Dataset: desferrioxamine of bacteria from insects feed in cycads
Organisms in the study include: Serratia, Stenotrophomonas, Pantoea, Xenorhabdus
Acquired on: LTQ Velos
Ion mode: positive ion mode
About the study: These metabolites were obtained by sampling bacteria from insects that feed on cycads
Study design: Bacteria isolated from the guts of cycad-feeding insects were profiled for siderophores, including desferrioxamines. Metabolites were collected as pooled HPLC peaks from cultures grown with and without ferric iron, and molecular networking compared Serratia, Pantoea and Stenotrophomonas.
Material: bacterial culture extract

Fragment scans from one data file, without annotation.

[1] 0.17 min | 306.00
136.9816	100.00%
153.0458	9.12%
170.0565	78.66%
182.0453	23.82%
289.1063	5.87%

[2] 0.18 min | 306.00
136.9816	100.00%
153.0458	9.12%
170.0565	78.66%
182.0453	23.82%
289.1063	5.87%

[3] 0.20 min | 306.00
136.9816	100.00%
153.0458	9.12%
170.0565	78.66%
182.0453	23.82%
289.1063	5.87%

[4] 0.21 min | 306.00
136.9816	100.00%
153.0458	9.12%
170.0565	78.66%
182.0453	23.82%
289.1063	5.87%

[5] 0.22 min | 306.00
136.9816	100.00%
153.0458	9.12%
170.0565	78.66%
182.0453	23.82%
289.1063	5.87%

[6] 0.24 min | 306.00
136.9816	100.00%
153.0458	9.12%
170.0565	78.66%
182.0453	23.82%
289.1063	5.87%

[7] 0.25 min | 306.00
136.9816	100.00%
153.0458	9.12%
170.0565	78.66%
182.0453	23.82%
289.1063	5.87%

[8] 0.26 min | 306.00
136.9816	100.00%
153.0458	9.12%
170.0565	78.66%
182.0453	23.82%
289.1063	5.87%
